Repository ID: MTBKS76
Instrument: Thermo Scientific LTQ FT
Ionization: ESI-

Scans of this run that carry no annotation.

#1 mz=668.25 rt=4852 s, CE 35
major (> 50 %): 447.01 / 261.94
moderate (10–50 %): 622.57 / 466.00 / 465.15 / 447.99 / 202.18
minor (≤ 10 %): 649.98 / 620.68 / 549.24 / 528.14 / 478.81 / 477.92 / 467.26 / 431.53 / 417.27 / 405.26 / 401.14 / 321.63 / 304.97 / 244.06

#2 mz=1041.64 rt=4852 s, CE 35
major (> 50 %): 857.37 / 631.25
minor (≤ 10 %): 1022.60 / 941.26 / 921.84 / 898.93 / 897.41 / 859.90 / 855.09 / 849.29 / 840.21 / 834.35 / 798.82 / 779.61 / 727.92 / 712.25 / 621.19 / 611.41 / 591.90 / 587.17 / 545.17 / 452.05 / 387.04 / 369.96

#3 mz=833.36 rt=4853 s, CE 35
major (> 50 %): 599.40
moderate (10–50 %): 600.36 / 589.77
minor (≤ 10 %): 787.78 / 773.79 / 692.80 / 606.90 / 595.80 / 591.95 / 591.07 / 562.43 / 546.93 / 318.75

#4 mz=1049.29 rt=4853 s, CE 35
major (> 50 %): 709.90 / 668.18
moderate (10–50 %): 806.19 / 711.09 / 625.82 / 525.06 / 506.95 / 465.00
minor (≤ 10 %): 1031.92 / 1029.50 / 1007.75 / 992.60 / 978.80 / 947.67 / 924.49 / 899.75 / 888.81 / 886.58 / 853.06 / 825.75 / 811.10 / 793.01 / 727.58 / 669.15 / 624.50 / 586.55 / 422.60 / 321.86

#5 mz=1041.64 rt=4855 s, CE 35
major (> 50 %): 857.26 / 631.18
minor (≤ 10 %): 1005.23 / 976.11 / 956.83 / 921.19 / 777.89 / 587.32 / 545.12 / 430.61

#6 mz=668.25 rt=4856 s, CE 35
major (> 50 %): 625.80 / 465.02 / 447.14 / 304.06 / 262.02
moderate (10–50 %): 650.67 / 608.76 / 580.53 / 448.39 / 447.78 / 446.53 / 405.37
minor (≤ 10 %): 615.12 / 466.08 / 395.10 / 276.38 / 262.96 / 245.13 / 244.18 / 201.76

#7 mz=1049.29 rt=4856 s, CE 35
major (> 50 %): 710.01 / 668.06
moderate (10–50 %): 727.99 / 710.99 / 669.10 / 627.14 / 524.92 / 506.96
minor (≤ 10 %): 972.96 / 970.38 / 961.23 / 899.19 / 857.61 / 852.04 / 826.88 / 625.92 / 607.99 / 606.89 / 508.07 / 465.06 / 429.81 / 386.85

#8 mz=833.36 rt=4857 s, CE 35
major (> 50 %): 600.29 / 599.31
moderate (10–50 %): 591.25 / 589.81 / 461.02
minor (≤ 10 %): 613.98 / 611.30 / 600.93 / 468.83 / 391.17

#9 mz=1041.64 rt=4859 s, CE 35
major (> 50 %): 857.34 / 631.21
minor (≤ 10 %): 1022.06 / 997.92 / 980.13 / 933.11 / 889.66 / 884.87 / 858.98 / 852.77 / 587.52 / 545.13 / 537.79 / 429.21

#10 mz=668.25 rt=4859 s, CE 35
major (> 50 %): 446.95 / 262.16
moderate (10–50 %): 627.46 / 626.28 / 465.12 / 448.31 / 404.98 / 263.11
minor (≤ 10 %): 648.88 / 610.71 / 609.76 / 608.20 / 600.73 / 572.08 / 479.89 / 477.98 / 477.02 / 466.06 / 460.62 / 447.58 / 407.06 / 401.01 / 393.74 / 364.77 / 357.30 / 304.08 / 277.75 / 244.04

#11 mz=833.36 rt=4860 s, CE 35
major (> 50 %): 599.41
moderate (10–50 %): 600.40 / 591.89
minor (≤ 10 %): 816.36 / 789.83 / 773.70 / 643.77 / 589.90 / 504.79 / 340.87

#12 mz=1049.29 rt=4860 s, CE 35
major (> 50 %): 709.99 / 668.08
moderate (10–50 %): 727.84 / 669.35 / 625.86
minor (≤ 10 %): 1003.21 / 1002.46 / 979.66 / 964.22 / 944.79 / 916.58 / 881.16 / 828.98 / 826.12 / 698.67 / 651.71 / 608.47 / 524.70 / 464.82 / 447.15 / 321.88

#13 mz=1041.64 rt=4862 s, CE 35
major (> 50 %): 857.29 / 631.29
moderate (10–50 %): 545.23
minor (≤ 10 %): 1020.98 / 1020.35 / 1013.88 / 997.69 / 993.71 / 983.60 / 979.69 / 973.57 / 971.65 / 945.18 / 894.88 / 856.38 / 855.55 / 835.64 / 818.56 / 811.61 / 807.60 / 799.40 / 741.95 / 710.02 / 587.24

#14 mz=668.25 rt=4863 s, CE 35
major (> 50 %): 447.00
moderate (10–50 %): 649.76 / 640.85 / 626.09 / 604.72 / 490.67 / 465.29 / 417.25 / 404.79 / 261.93
minor (≤ 10 %): 440.72

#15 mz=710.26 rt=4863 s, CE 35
major (> 50 %): 524.75 / 506.83 / 429.29 / 215.43
moderate (10–50 %): 681.78 / 671.11 / 670.03 / 621.11 / 608.02 / 590.83 / 465.29 / 321.69 / 261.95

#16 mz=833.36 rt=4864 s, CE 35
major (> 50 %): 599.41
moderate (10–50 %): 789.59 / 788.74 / 715.52 / 615.89 / 600.41 / 590.79

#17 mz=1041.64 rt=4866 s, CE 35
major (> 50 %): 857.34 / 631.26
minor (≤ 10 %): 882.77 / 856.59 / 855.32 / 716.82 / 507.86 / 504.02

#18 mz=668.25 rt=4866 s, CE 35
major (> 50 %): 608.71 / 465.10 / 447.06 / 262.05
moderate (10–50 %): 651.41 / 625.98 / 479.75 / 466.02 / 448.04 / 434.17 / 429.00 / 424.74 / 423.08 / 405.27 / 403.18 / 401.77 / 202.05
minor (≤ 10 %): 610.89 / 604.30 / 565.75 / 560.83 / 547.85 / 545.36 / 406.20 / 374.82 / 356.96 / 279.08 / 225.94

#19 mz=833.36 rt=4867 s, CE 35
major (> 50 %): 599.36
moderate (10–50 %): 600.27 / 590.09
minor (≤ 10 %): 816.42 / 815.65 / 813.65 / 775.84 / 765.90 / 755.59 / 748.14 / 738.75 / 731.25 / 690.97 / 609.84 / 591.96 / 478.97

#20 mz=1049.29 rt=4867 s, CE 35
major (> 50 %): 709.91 / 667.88
moderate (10–50 %): 1003.48 / 968.46 / 856.59 / 727.75 / 711.17 / 668.48 / 524.81 / 508.20 / 506.98 / 321.99
minor (≤ 10 %): 1031.02 / 1022.54 / 1015.13 / 1000.39 / 993.14 / 988.68 / 891.22 / 861.03 / 828.78 / 814.67 / 709.22 / 669.35 / 578.66 / 464.79 / 419.26 / 325.83

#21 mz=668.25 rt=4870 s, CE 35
major (> 50 %): 626.32 / 447.04 / 262.10
moderate (10–50 %): 649.69 / 610.75 / 609.01 / 585.94 / 478.00 / 466.06 / 465.10 / 447.88 / 444.69 / 404.90 / 304.02 / 243.91 / 201.92
minor (≤ 10 %): 307.02 / 278.07 / 257.68

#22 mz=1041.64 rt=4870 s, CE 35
major (> 50 %): 857.10 / 631.36
moderate (10–50 %): 630.73
minor (≤ 10 %): 995.94 / 857.75 / 821.84 / 798.31 / 659.13 / 405.27

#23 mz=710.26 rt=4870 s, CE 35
major (> 50 %): 507.09 / 321.81
moderate (10–50 %): 608.14 / 524.82 / 519.08 / 486.89 / 464.81 / 404.88
minor (≤ 10 %): 708.46 / 652.52 / 524.05 / 465.71 / 458.75 / 422.77 / 261.79

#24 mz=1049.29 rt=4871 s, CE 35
major (> 50 %): 709.96 / 668.15
moderate (10–50 %): 809.40 / 727.63 / 668.85 / 625.81
minor (≤ 10 %): 970.28 / 803.37 / 729.66 / 728.24 / 609.01 / 526.21 / 525.06 / 514.02 / 508.13 / 389.23

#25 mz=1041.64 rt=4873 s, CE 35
major (> 50 %): 857.30 / 631.21
minor (≤ 10 %): 897.52 / 631.98 / 545.39

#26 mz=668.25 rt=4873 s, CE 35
major (> 50 %): 446.99 / 405.01
moderate (10–50 %): 639.55 / 608.47 / 465.12 / 426.96 / 417.51 / 400.22 / 261.94 / 202.06
minor (≤ 10 %): 627.01 / 626.37 / 611.56 / 609.22 / 466.33 / 406.31 / 345.21 / 263.71 / 244.07

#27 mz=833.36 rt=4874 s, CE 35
major (> 50 %): 599.38
moderate (10–50 %): 748.96 / 685.29 / 600.53 / 589.97
minor (≤ 10 %): 742.32 / 612.02 / 591.93 / 568.75 / 537.95 / 512.33 / 433.18

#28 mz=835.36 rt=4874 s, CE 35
major (> 50 %): 599.31
moderate (10–50 %): 600.34
minor (≤ 10 %): 816.03 / 777.30 / 601.48 / 593.71 / 591.92 / 462.82

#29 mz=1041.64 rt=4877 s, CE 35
major (> 50 %): 857.22 / 631.26
minor (≤ 10 %): 1020.72 / 819.52 / 557.58 / 539.74 / 404.12

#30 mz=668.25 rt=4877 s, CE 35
major (> 50 %): 447.13 / 262.05
moderate (10–50 %): 627.45 / 626.31 / 610.83 / 518.78 / 465.05 / 435.89 / 405.04 / 399.19 / 370.10 / 244.05 / 202.03
minor (≤ 10 %): 617.43 / 608.74 / 577.92 / 568.32 / 564.17 / 448.13 / 429.18 / 422.96 / 339.32
